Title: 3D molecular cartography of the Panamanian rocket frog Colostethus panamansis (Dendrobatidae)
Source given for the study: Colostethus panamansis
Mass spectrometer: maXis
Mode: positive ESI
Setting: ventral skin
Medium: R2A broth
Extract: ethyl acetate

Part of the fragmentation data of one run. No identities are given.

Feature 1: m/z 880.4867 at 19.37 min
131.0327 9
167.9779 10
173.0818 3
225.1161 3
237.2190 3
265.1028 14
287.1563 3
317.2599 3
480.2512 3
549.4874 7
550.4979 3
575.4990 7
576.5147 6
577.3219 4
577.5205 4
578.5253 3
637.3263 4
638.3419 3
641.3269 3
734.4725 100
735.4720 34
736.4688 8

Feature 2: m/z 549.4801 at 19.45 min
95.0928 54
111.0851 63
131.0716 58
154.0526 54
190.9934 56
193.0982 57
199.1379 68
204.1107 54
207.1134 75
209.0753 71
237.1736 61
272.9323 68
296.1658 77
298.3590 53
336.2315 54
403.2650 54
415.2116 61
505.2626 65
517.2469 51
546.3026 83
546.4911 100
547.5036 70

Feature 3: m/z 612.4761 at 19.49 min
109.0647 9
109.0954 11
111.1174 8
113.0559 14
115.0739 9
132.0624 36
150.0757 17
156.0625 7
183.0717 8
209.1912 43
267.0042 7
280.2337 12
322.2354 100
323.2429 12
340.2503 76
341.2550 15
351.1210 7
358.2520 16
395.2039 8
594.4736 9
609.4536 9
610.3575 9

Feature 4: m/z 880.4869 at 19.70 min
157.0979 2
190.9090 2
237.9962 2
253.1727 2
321.1605 2
413.2110 3
419.3427 2
421.2080 2
478.2354 2
479.2460 2
480.2578 2
549.4824 5
550.4848 5
575.5120 4
576.5038 2
577.5038 2
578.5265 2
713.5011 3
734.4689 100
735.4739 36
736.4670 11
835.6293 2

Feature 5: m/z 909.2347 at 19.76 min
132.0640 16
223.0595 14
225.0424 20
281.0500 13
297.0889 13
299.0583 25
300.0615 15
341.0190 18
355.0673 100
356.0694 52
357.0676 23
359.0245 38
360.0313 14
371.0996 30
372.1015 22
373.0907 18
429.0917 28
430.0953 13
445.1245 22
549.4908 14
760.4886 52
761.4783 27

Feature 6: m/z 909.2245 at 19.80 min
132.0674 12
223.0641 30
225.0398 14
297.0846 15
299.0639 47
300.0654 12
301.0615 16
355.0703 100
356.0734 20
357.0681 26
359.0199 24
360.0279 13
361.0244 13
371.1002 26
372.1031 19
373.0826 16
429.0858 26
430.0904 16
445.1222 21
760.4904 53
761.4902 33
762.4885 24

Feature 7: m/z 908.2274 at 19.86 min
132.0672 20
223.0659 28
225.0423 24
285.0104 24
297.0828 32
299.0606 67
300.0683 11
341.0182 19
355.0720 100
356.0703 35
357.0623 19
359.0251 48
371.0990 41
372.1004 15
373.0877 12
429.0899 54
430.0982 18
431.0912 12
445.1327 16
760.4874 92
761.4916 39
762.4932 25

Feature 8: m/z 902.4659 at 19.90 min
97.1020 7
107.0482 6
164.0097 6
190.9996 5
212.9715 5
259.0685 5
287.1536 9
310.0489 5
325.1769 5
326.0657 8
355.1344 6
401.2121 5
429.2814 6
478.2278 5
686.4739 7
712.4786 7
734.4712 100
735.4731 52
736.4702 11
760.4836 46
841.4373 5
902.4695 25

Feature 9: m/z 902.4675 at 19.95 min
185.9937 5
190.9909 8
204.1255 4
212.9701 5
217.1071 5
287.1582 3
307.1753 3
380.9645 6
401.2154 4
402.9578 4
539.9948 4
549.5092 6
646.2290 4
734.4705 100
734.6978 4
735.4807 38
735.5458 5
736.4853 13
737.5084 3
760.4868 28
761.4814 5
902.4746 23

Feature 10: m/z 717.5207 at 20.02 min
109.1017 2
120.9668 4
135.1182 5
137.1307 2
163.1466 3
164.0077 5
190.9934 4
212.9749 3
219.2085 3
237.2203 6
265.2513 8
280.2645 5
281.2710 2
308.2939 4
402.9597 10
551.5031 3
573.4773 3
575.5032 100
576.5074 44
577.5125 11
578.5062 3
714.4898 3

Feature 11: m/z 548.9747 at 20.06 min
101.1160 7
149.0570 6
181.0862 9
190.9896 21
212.9745 100
233.0317 8
234.9560 8
235.1442 7
248.0906 7
282.2814 9
302.9776 11
312.9583 6
332.9951 16
350.0314 7
402.9590 81
403.2665 8
403.9563 8
404.2629 14
505.2522 7
505.2874 6
545.5638 6
546.3652 7

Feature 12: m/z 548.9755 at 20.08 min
149.1319 7
190.9909 13
197.1141 9
212.1065 7
212.9737 87
214.9834 6
234.9573 7
250.9904 6
268.9976 6
291.9910 8
302.9751 11
321.0026 7
323.9836 6
325.3054 6
332.9884 8
340.9677 7
346.9671 6
367.1658 7
384.9460 8
402.9594 100
403.2643 17
403.9675 20

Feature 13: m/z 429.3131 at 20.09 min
135.0504 3
167.1004 2
179.0939 3
182.1313 4
193.1073 3
195.1906 4
212.9688 4
214.0836 3
222.1043 3
258.0162 3
271.0823 3
297.2104 3
298.1599 4
299.1582 3
363.1194 4
368.1578 3
383.2697 3
387.1965 5
427.2669 4
427.3030 10
427.3674 3
429.3181 100

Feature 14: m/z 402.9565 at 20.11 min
95.0597 4
147.0432 4
154.9725 7
171.0125 4
194.9672 8
212.9735 100
213.9784 4
214.9797 6
234.9571 9
252.9680 4
262.9865 4
280.9995 6
283.0169 4
289.1248 5
291.9934 5
320.9861 11
323.9799 7
324.2220 4
332.9809 4
386.9468 4
400.2170 5
400.3047 9

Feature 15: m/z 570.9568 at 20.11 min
140.0420 7
190.9902 22
191.0426 5
212.9395 11
212.9743 77
213.9756 6
232.9840 7
250.9812 5
255.1295 8
280.9626 7
311.2914 10
320.9817 5
321.0146 6
323.9729 13
324.1479 6
340.9600 5
346.9723 6
402.9584 100
403.9562 11
403.9803 11
420.1921 7
426.0312 6

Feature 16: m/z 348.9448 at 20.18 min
112.9588 9
121.0612 4
168.9836 11
194.0858 4
194.9628 9
212.9722 100
213.0363 4
213.9807 8
229.0405 4
230.9910 5
234.0685 4
234.9545 13
237.1077 5
261.1839 3
289.1790 3
293.1343 5
295.1492 4
306.1203 6
319.3110 3
321.2032 4
329.1502 4
332.1586 4

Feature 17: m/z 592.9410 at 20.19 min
212.9725 71
213.9721 13
224.9709 8
234.9544 17
251.0449 7
253.0196 9
270.9468 12
272.9334 8
310.3090 15
311.2933 13
322.9477 11
323.1130 7
327.3408 10
346.9638 7
380.9838 9
402.9618 100
403.9612 18
414.9150 7
424.9388 9
462.9452 8
571.7123 7
591.3922 8

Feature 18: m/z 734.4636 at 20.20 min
120.9660 10
164.0069 10
167.9786 21
185.9869 12
190.9920 12
212.9734 35
270.9302 13
301.2218 10
332.9888 7
380.9746 24
402.9616 86
403.9632 17
413.2038 9
415.2260 10
458.2687 8
478.2297 11
570.9586 8
575.5069 11
592.9511 16
597.4847 17
695.4650 8
734.4724 100

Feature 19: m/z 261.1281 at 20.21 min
103.0523 5
112.9605 8
127.0453 5
149.9857 5
168.9825 7
178.1270 6
203.0860 8
212.9702 11
230.1716 6
234.1752 6
261.1298 100

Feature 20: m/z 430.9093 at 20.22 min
158.9635 100
159.9712 7
168.9875 6
170.1110 7
181.0771 6
191.0028 6
193.9793 7
196.9740 6
212.9779 24
226.9533 60
235.0542 6
259.1099 7
280.9526 7
280.9861 6
297.0994 7
334.2072 6
337.3287 6
364.2875 7
428.3112 12
429.2448 9
429.2744 8
429.3109 25

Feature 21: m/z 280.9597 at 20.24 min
100.9604 5
112.9594 8
116.9907 8
123.0813 6
128.9517 6
134.0983 17
140.9893 12
168.9847 13
182.1928 6
184.9854 5
194.9644 10
195.9696 8
198.0966 8
207.1036 6
212.9761 100
219.0535 5
223.0930 5
235.1424 10
238.1445 5
238.1732 6
263.1372 5

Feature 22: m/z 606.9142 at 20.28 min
200.9519 10
212.8863 2
212.9739 20
213.9771 2
234.9531 4
262.9849 2
270.9267 4
280.9571 10
300.1353 2
314.9583 2
323.9881 6
336.9911 3
338.9216 3
402.9608 100
403.9624 9
406.9082 3
426.9562 3
436.2059 3
470.9547 3
603.4065 6
604.3661 4
604.3987 4

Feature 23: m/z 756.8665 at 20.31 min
153.0486 4
159.0015 5
167.9809 4
184.0721 4
212.9780 15
216.9250 15
226.9515 17
227.0164 3
280.9595 69
302.9416 7
348.9496 100
359.1512 4
402.9622 18
416.9376 29
417.9513 6
420.8810 7
438.9060 5
484.9273 23
493.0127 4
512.9449 4
552.9092 9
592.9337 5

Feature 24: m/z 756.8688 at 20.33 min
158.9634 14
212.9749 16
213.9810 5
216.9203 7
218.9158 4
226.9544 18
251.0432 4
280.9617 70
281.9635 6
302.9447 6
346.9828 5
348.9482 100
349.9578 6
377.2443 5
402.9554 15
416.9376 70
417.9452 4
418.9268 8
438.9178 4
441.2343 4
484.9238 18
485.9321 4

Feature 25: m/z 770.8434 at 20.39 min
157.0277 4
158.9643 17
167.9830 4
212.9735 10
226.9516 100
227.9495 4
280.9621 9
294.9377 5
296.9363 8
315.0084 3
345.2469 3
348.9608 7
362.9296 25
364.9255 5
387.2187 3
402.9741 8
430.9157 15
432.9030 4
564.9604 3
614.9242 3
744.8439 3
767.5223 3

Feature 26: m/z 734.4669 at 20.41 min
120.9656 3
158.9690 5
164.0100 15
167.9781 8
226.9500 10
301.2159 6
322.9495 4
362.9195 3
402.9586 30
413.2091 11
415.2214 6
437.2080 3
478.2250 9
480.2399 6
575.5062 15
592.9593 4
597.4866 9
645.8913 3
691.4253 5
691.4586 3
695.4598 10
734.4710 100

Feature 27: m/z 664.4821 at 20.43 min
211.2087 8
212.9753 5
226.9560 3
239.2391 5
254.2547 5
254.9649 2
280.9618 6
282.2851 3
285.2447 4
313.2659 3
314.2751 3
322.9499 5
390.9357 3
390.9728 3
402.9590 22
403.9632 6
424.9489 3
523.4722 100
524.4779 30
525.4869 11
593.9590 3
622.0273 9

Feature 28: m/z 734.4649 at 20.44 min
120.9642 9
164.0086 7
167.9798 11
185.9866 6
212.9776 3
301.2109 5
338.9224 4
348.9436 4
402.9595 31
403.9557 4
413.2038 13
415.2179 7
435.1970 5
478.2241 14
480.2400 5
575.5015 16
592.5372 4
592.9356 5
597.4843 19
691.4241 5
695.4601 9
734.4694 100

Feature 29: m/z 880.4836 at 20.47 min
140.0638 3
167.9809 3
200.9472 3
212.9752 3
226.9546 6
280.9601 3
348.9565 2
402.9583 18
470.9487 5
478.2311 4
538.9468 3
575.4976 3
592.9415 3
593.9515 3
691.4199 3
708.4568 7
709.4571 4
710.4572 6
734.4700 100
734.7242 2
735.4729 38
736.4730 9

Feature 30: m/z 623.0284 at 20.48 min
212.9767 17
280.9625 32
289.9424 6
291.9369 8
331.9552 11
348.9472 7
349.9601 8
353.9532 7
393.9719 25
395.9719 6
413.9727 13
414.9741 6
415.9721 15
455.9855 15
457.9852 7
475.9952 15
477.9886 32
478.9725 9
540.0057 100
540.9978 10
558.0171 30
623.0331 88

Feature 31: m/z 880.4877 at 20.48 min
167.9769 4
185.9933 5
212.9761 2
299.1947 3
301.2178 3
387.9896 2
402.9588 11
478.2275 3
480.2340 2
550.5050 2
571.4696 3
592.9393 8
606.9139 2
708.4427 4
709.4541 4
710.4890 2
734.4680 100
735.4757 49
735.5493 2
736.4752 9
860.4340 2
878.6257 3

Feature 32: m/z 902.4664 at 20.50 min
167.9790 4
190.9908 3
212.9698 4
326.0690 3
338.9235 3
360.1462 3
377.1879 3
402.9562 9
479.2378 5
592.9366 6
608.1389 3
608.8955 3
689.2784 3
708.4445 3
712.4896 5
713.5043 4
734.4673 100
735.4755 37
736.4835 8
760.4778 16
761.4929 3
767.3382 4

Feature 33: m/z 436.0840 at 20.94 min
110.0642 8
130.0478 6
135.0308 7
152.0566 21
163.0397 8
166.0880 6
172.0684 8
178.0716 70
199.0709 8
216.9415 8
221.0905 8
224.0757 100
265.9923 7
267.0139 7
300.8457 7
308.0197 7
319.9268 7
323.0767 7
327.8946 8
393.2207 7
394.0841 7
400.2034 7

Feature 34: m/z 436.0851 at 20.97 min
152.0625 22
167.0785 9
172.9562 7
178.0713 90
180.1482 8
182.1280 9
192.1331 8
194.0690 8
205.1091 15
224.0793 100
225.0515 8
225.0803 9
229.9940 7
251.0422 7
287.0475 8
292.9394 7
293.0294 7
294.2137 11
298.8871 7
303.0361 8
355.2333 7
372.9471 9
